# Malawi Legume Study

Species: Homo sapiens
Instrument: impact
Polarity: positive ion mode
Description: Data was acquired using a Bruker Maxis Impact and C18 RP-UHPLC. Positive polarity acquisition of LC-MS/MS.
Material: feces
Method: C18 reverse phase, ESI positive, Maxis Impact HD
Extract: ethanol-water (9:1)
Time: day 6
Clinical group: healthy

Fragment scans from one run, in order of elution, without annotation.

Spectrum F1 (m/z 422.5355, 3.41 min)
mz = np.array([417.205, 377.014, 376.778, 359.021, 351.073, 320.964, 312.004, 297.030, 141.919, 130.998])
RelativeIntensity = np.array([17, 100, 18, 18, 18, 17, 19, 23, 24, 38])

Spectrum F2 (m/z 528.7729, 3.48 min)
mz = np.array([528.769, 481.104, 477.585, 457.706, 409.039, 380.902, 318.659, 317.917, 256.930, 255.094])
RelativeIntensity = np.array([100, 10, 10, 12, 11, 10, 9, 10, 11, 10])

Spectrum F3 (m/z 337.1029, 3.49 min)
mz = np.array([337.104, 331.217, 330.921, 320.112, 263.917, 260.968, 241.010, 235.019, 232.943, 219.011])
RelativeIntensity = np.array([100, 9, 8, 14, 8, 10, 7, 9, 9, 12])

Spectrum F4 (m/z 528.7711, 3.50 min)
mz = np.array([528.773, 519.803, 499.967, 432.717, 392.662, 365.165, 281.096, 239.956, 118.071, 85.030])
RelativeIntensity = np.array([100, 10, 7, 7, 7, 7, 7, 6, 9, 9])

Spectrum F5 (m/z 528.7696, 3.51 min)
mz = np.array([528.772, 520.770, 519.769, 509.007, 463.538, 416.354, 398.345, 317.074, 255.116, 154.894])
RelativeIntensity = np.array([100, 6, 7, 8, 5, 6, 5, 6, 5, 5])

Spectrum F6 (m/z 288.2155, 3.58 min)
mz = np.array([288.214, 278.009, 242.947, 237.909, 232.251, 229.147, 128.114, 126.022, 94.032, 85.030])
RelativeIntensity = np.array([100, 6, 5, 6, 6, 7, 5, 5, 5, 43])

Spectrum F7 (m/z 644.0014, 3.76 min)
mz = np.array([644.006, 628.094, 622.019, 575.861, 513.523, 394.389, 366.952, 331.221, 288.302, 204.088])
RelativeIntensity = np.array([100, 12, 14, 10, 10, 12, 13, 11, 10, 11])

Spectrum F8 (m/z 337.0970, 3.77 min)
mz = np.array([331.211, 304.056, 272.900, 242.038, 239.105, 225.001, 191.994, 180.987, 166.907, 123.089])
RelativeIntensity = np.array([100, 44, 30, 44, 33, 29, 44, 40, 40, 43])

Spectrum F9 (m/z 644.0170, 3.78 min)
mz = np.array([644.009, 640.996, 599.091, 593.244, 532.939, 456.057, 335.233, 268.117, 228.964, 181.122])
RelativeIntensity = np.array([100, 9, 7, 8, 6, 6, 6, 8, 6, 9])

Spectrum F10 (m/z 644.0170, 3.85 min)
mz = np.array([644.008, 641.515, 641.215, 606.649, 601.048, 399.102, 336.880, 287.014, 250.944, 170.024])
RelativeIntensity = np.array([100, 12, 10, 8, 9, 8, 8, 9, 8, 8])

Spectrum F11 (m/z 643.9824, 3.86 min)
mz = np.array([601.143, 594.410, 581.952, 557.654, 480.078, 445.064, 438.147, 426.995, 406.003, 339.232])
RelativeIntensity = np.array([65, 72, 83, 65, 85, 100, 72, 74, 67, 76])

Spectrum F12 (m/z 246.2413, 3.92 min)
mz = np.array([246.240, 234.983, 233.812, 207.065, 201.006, 184.990, 182.872, 168.049, 158.993, 85.030])
RelativeIntensity = np.array([100, 9, 8, 6, 5, 7, 6, 8, 5, 16])

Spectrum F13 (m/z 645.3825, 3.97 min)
mz = np.array([608.770, 597.230, 580.994, 481.107, 415.322, 365.047, 352.753, 318.034, 249.143, 212.918])
RelativeIntensity = np.array([63, 63, 82, 80, 100, 65, 73, 71, 65, 61])

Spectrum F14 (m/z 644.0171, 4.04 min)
mz = np.array([644.013, 597.018, 511.085, 506.949, 433.340, 416.321, 415.313, 401.040, 376.103, 297.135])
RelativeIntensity = np.array([100, 7, 7, 7, 11, 8, 21, 7, 7, 8])

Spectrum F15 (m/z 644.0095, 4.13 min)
mz = np.array([644.012, 622.050, 617.975, 585.992, 562.788, 429.148, 327.731, 274.987, 265.916, 141.102])
RelativeIntensity = np.array([100, 9, 8, 10, 9, 8, 8, 8, 11, 8])

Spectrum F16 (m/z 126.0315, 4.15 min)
mz = np.array([112.526, 102.970, 84.961, 80.054])
RelativeIntensity = np.array([8, 11, 100, 7])

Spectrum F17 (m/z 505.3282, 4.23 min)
mz = np.array([505.333, 477.016, 441.953, 411.015, 373.853, 339.086, 333.207, 297.101, 217.036, 137.053])
RelativeIntensity = np.array([100, 9, 10, 9, 8, 9, 9, 11, 10, 8])

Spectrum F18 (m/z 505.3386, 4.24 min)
mz = np.array([505.335, 494.908, 492.853, 480.932, 478.504, 457.535, 454.983, 402.850, 365.077, 200.931])
RelativeIntensity = np.array([100, 9, 9, 8, 8, 10, 9, 9, 8, 11])

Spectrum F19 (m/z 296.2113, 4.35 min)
mz = np.array([296.210, 292.918, 266.159, 252.139, 250.933, 237.998, 225.020, 206.947, 201.035, 167.024])
RelativeIntensity = np.array([100, 7, 6, 15, 9, 5, 8, 7, 6, 6])

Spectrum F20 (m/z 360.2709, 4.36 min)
mz = np.array([360.275, 358.282, 358.252, 348.912, 294.797, 149.052, 149.026, 136.919, 107.087, 85.031])
RelativeIntensity = np.array([100, 11, 11, 7, 7, 8, 8, 8, 7, 19])

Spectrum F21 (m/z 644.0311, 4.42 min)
mz = np.array([642.390, 641.019, 623.039, 596.041, 556.082, 464.960, 444.412, 441.978, 387.145, 339.223])
RelativeIntensity = np.array([61, 100, 63, 65, 96, 61, 67, 74, 63, 80])

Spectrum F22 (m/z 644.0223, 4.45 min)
mz = np.array([603.249, 578.585, 492.978, 429.010, 358.113, 306.975, 300.034, 178.008, 145.085, 118.000])
RelativeIntensity = np.array([94, 75, 77, 100, 75, 79, 73, 77, 73, 79])

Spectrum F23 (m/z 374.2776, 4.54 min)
mz = np.array([374.274, 356.264, 355.262, 254.203, 245.151, 239.177, 215.177, 213.158, 185.130, 147.116])
RelativeIntensity = np.array([13, 35, 100, 7, 8, 10, 6, 5, 7, 6])

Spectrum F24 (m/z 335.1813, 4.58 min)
mz = np.array([335.182, 324.140, 298.113, 287.094, 286.048, 283.053, 280.974, 239.079, 186.942, 149.019])
RelativeIntensity = np.array([100, 7, 7, 7, 7, 6, 8, 7, 8, 8])

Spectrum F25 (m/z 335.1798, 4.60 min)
mz = np.array([335.179, 333.220, 292.848, 289.965, 277.034, 266.031, 257.928, 247.239, 212.958, 134.045])
RelativeIntensity = np.array([100, 55, 41, 50, 77, 39, 41, 39, 95, 62])

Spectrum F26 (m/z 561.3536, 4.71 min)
mz = np.array([561.360, 541.244, 514.131, 476.000, 442.067, 419.056, 406.083, 376.420, 209.962, 165.093])
RelativeIntensity = np.array([100, 12, 11, 10, 10, 12, 10, 12, 11, 10])

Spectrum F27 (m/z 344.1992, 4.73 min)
mz = np.array([342.263, 329.192, 328.187, 301.952, 283.193, 275.923, 240.221, 217.913, 116.995, 85.031])
RelativeIntensity = np.array([100, 12, 7, 7, 10, 10, 10, 7, 8, 78])

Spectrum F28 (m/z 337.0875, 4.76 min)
mz = np.array([332.955, 304.144, 268.914, 250.953, 246.123, 241.037, 233.147, 178.116, 135.078, 81.071])
RelativeIntensity = np.array([74, 79, 92, 87, 100, 79, 66, 63, 68, 63])

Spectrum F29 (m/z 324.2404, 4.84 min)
mz = np.array([324.238, 281.184, 280.178, 269.221, 245.154, 238.148, 208.993, 194.934, 175.123, 120.059])
RelativeIntensity = np.array([100, 19, 42, 7, 7, 7, 7, 7, 26, 11])

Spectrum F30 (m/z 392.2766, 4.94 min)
mz = np.array([392.274, 347.042, 340.940, 310.128, 213.163, 166.971, 149.013, 144.106, 95.087, 83.057])
RelativeIntensity = np.array([100, 8, 8, 10, 14, 8, 9, 8, 15, 8])

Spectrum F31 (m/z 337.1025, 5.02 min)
mz = np.array([337.101, 297.967, 293.119, 279.060, 278.971, 248.013, 163.075, 161.986, 153.008, 119.031])
RelativeIntensity = np.array([100, 6, 5, 6, 7, 11, 5, 7, 6, 5])

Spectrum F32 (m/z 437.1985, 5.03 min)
mz = np.array([423.173, 406.196, 394.225, 371.069, 364.997, 307.102, 285.870, 215.008, 189.163, 171.033])
RelativeIntensity = np.array([74, 77, 100, 91, 89, 74, 86, 80, 80, 100])

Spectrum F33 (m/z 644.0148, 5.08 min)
mz = np.array([644.010, 611.090, 563.389, 546.481, 513.708, 420.055, 408.499, 285.241, 274.009, 269.708])
RelativeIntensity = np.array([100, 8, 7, 8, 7, 7, 8, 7, 7, 11])

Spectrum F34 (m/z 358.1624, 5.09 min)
mz = np.array([358.162, 356.297, 343.202, 342.194, 332.212, 326.159, 223.172, 221.104, 187.115, 85.028])
RelativeIntensity = np.array([77, 15, 50, 100, 14, 18, 15, 16, 13, 14])

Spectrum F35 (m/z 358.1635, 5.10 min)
mz = np.array([358.166, 356.280, 343.202, 342.195, 341.247, 290.772, 277.131, 237.134, 156.036, 85.028])
RelativeIntensity = np.array([100, 20, 22, 95, 7, 6, 10, 15, 24, 9])

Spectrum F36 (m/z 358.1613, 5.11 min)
mz = np.array([358.159, 356.264, 343.212, 342.193, 313.168, 299.219, 292.982, 165.045, 131.004, 85.032])
RelativeIntensity = np.array([56, 23, 32, 100, 17, 17, 18, 20, 18, 21])

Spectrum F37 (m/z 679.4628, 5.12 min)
mz = np.array([679.462, 654.512, 539.531, 538.532, 501.530, 497.311, 353.256, 262.229, 261.220, 145.108])
RelativeIntensity = np.array([100, 13, 14, 18, 10, 13, 24, 29, 20, 10])

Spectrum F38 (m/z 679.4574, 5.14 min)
mz = np.array([679.461, 631.925, 631.029, 554.667, 502.499, 456.535, 342.808, 155.004, 149.013, 118.097])
RelativeIntensity = np.array([100, 3, 2, 2, 2, 2, 2, 2, 4, 2])

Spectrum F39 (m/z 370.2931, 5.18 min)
mz = np.array([370.290, 368.278, 356.218, 340.015, 294.983, 212.171, 199.197, 169.159, 168.976, 85.030])
RelativeIntensity = np.array([100, 26, 12, 11, 10, 11, 9, 10, 9, 79])

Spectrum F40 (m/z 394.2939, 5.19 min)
mz = np.array([394.291, 392.273, 304.973, 290.122, 276.087, 274.922, 184.072, 135.121, 85.023, 77.028])
RelativeIntensity = np.array([100, 28, 9, 9, 11, 8, 13, 8, 10, 10])

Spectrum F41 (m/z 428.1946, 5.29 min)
mz = np.array([428.200, 353.177, 347.180, 331.218, 308.084, 286.997, 244.980, 226.944, 188.861, 105.036])
RelativeIntensity = np.array([100, 9, 11, 22, 10, 10, 11, 9, 11, 9])

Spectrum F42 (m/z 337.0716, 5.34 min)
mz = np.array([335.251, 335.217, 281.338, 275.118, 265.133, 247.081, 229.108, 172.973, 172.060, 161.944])
RelativeIntensity = np.array([40, 100, 39, 53, 32, 32, 36, 36, 32, 47])

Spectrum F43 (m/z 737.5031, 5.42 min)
mz = np.array([737.503, 735.571, 734.567, 644.016, 416.847, 331.212, 232.920, 185.072, 184.072, 125.005])
RelativeIntensity = np.array([100, 6, 3, 5, 3, 3, 3, 4, 12, 3])

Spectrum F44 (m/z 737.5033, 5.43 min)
mz = np.array([737.506, 735.697, 735.566, 734.586, 644.010, 610.033, 519.868, 476.018, 467.031, 184.070])
RelativeIntensity = np.array([100, 2, 3, 3, 4, 2, 3, 3, 2, 5])

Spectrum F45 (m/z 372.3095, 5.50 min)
mz = np.array([372.307, 370.294, 358.006, 356.211, 348.010, 313.242, 285.240, 211.201, 185.137, 85.029])
RelativeIntensity = np.array([100, 40, 6, 6, 5, 10, 11, 6, 5, 31])

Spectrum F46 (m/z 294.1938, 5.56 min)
mz = np.array([294.194, 275.150, 223.047, 203.109, 183.175, 167.021, 149.010, 131.000, 121.033, 112.028])
RelativeIntensity = np.array([90, 26, 20, 100, 9, 17, 16, 20, 19, 46])

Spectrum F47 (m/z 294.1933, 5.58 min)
mz = np.array([294.194, 275.153, 223.047, 203.110, 183.173, 167.020, 149.013, 131.000, 121.034, 112.028])
RelativeIntensity = np.array([94, 24, 30, 100, 10, 13, 21, 15, 15, 45])

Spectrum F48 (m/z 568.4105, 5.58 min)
mz = np.array([431.804, 431.302, 298.205, 297.202, 295.198, 294.696, 294.194, 223.048, 203.111, 112.028])
RelativeIntensity = np.array([28, 45, 9, 98, 9, 33, 100, 9, 36, 15])

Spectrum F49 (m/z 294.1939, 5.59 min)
mz = np.array([294.193, 275.153, 223.045, 203.111, 167.021, 149.011, 131.004, 121.032, 112.029, 85.100])
RelativeIntensity = np.array([83, 20, 21, 100, 15, 7, 10, 19, 48, 6])

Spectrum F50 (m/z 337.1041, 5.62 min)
mz = np.array([337.102, 311.107, 301.220, 301.071, 254.053, 180.018, 161.963, 127.019, 126.025, 123.113])
RelativeIntensity = np.array([100, 9, 8, 12, 12, 9, 15, 9, 10, 11])

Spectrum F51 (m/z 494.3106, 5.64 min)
mz = np.array([481.203, 463.224, 452.069, 431.710, 429.487, 369.102, 352.662, 311.174, 184.072, 104.108])
RelativeIntensity = np.array([9, 10, 11, 12, 13, 13, 12, 9, 100, 15])

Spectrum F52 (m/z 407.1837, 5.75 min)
mz = np.array([407.181, 365.925, 294.998, 289.940, 228.028, 191.176, 164.982, 157.101, 128.963, 108.086])
RelativeIntensity = np.array([100, 6, 6, 6, 7, 7, 8, 6, 7, 6])

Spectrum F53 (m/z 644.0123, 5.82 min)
mz = np.array([644.011, 560.376, 557.276, 539.272, 317.066, 207.032, 171.003, 150.894, 127.036, 104.111])
RelativeIntensity = np.array([100, 10, 14, 15, 10, 10, 13, 9, 9, 9])

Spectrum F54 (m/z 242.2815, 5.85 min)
mz = np.array([242.281, 233.975, 225.200, 217.983, 165.004, 157.064, 153.008, 151.049, 124.997, 85.104])
RelativeIntensity = np.array([100, 6, 5, 8, 5, 5, 4, 6, 7, 14])

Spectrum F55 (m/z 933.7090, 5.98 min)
mz = np.array([637.458, 636.458, 635.456, 373.228, 356.219, 355.215, 343.221, 338.209, 337.204, 319.192])
RelativeIntensity = np.array([10, 38, 100, 8, 20, 97, 11, 12, 73, 16])

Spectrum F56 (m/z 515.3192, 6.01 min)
mz = np.array([515.318, 459.253, 365.965, 323.168, 298.140, 185.110, 173.059, 146.980, 142.028, 134.021])
RelativeIntensity = np.array([100, 4, 3, 2, 3, 2, 3, 7, 2, 3])

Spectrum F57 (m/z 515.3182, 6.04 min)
mz = np.array([515.320, 513.282, 496.341, 460.258, 459.249, 451.321, 331.210, 313.266, 146.986, 104.108])
RelativeIntensity = np.array([100, 5, 6, 6, 19, 4, 6, 12, 4, 5])

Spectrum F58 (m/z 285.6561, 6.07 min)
mz = np.array([277.148, 228.981, 226.219, 216.974, 198.962, 184.073, 162.886, 128.064, 112.995, 104.111])
RelativeIntensity = np.array([16, 18, 15, 20, 25, 100, 16, 17, 16, 42])

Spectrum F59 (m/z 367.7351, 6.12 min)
mz = np.array([293.159, 286.156, 277.153, 275.153, 267.871, 198.965, 184.072, 180.957, 167.039, 104.107])
RelativeIntensity = np.array([18, 34, 99, 100, 18, 15, 44, 17, 14, 20])

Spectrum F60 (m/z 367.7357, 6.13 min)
mz = np.array([297.165, 293.164, 286.156, 277.153, 275.149, 268.146, 257.144, 240.097, 239.126, 184.073])
RelativeIntensity = np.array([21, 52, 39, 100, 89, 13, 33, 19, 15, 51])
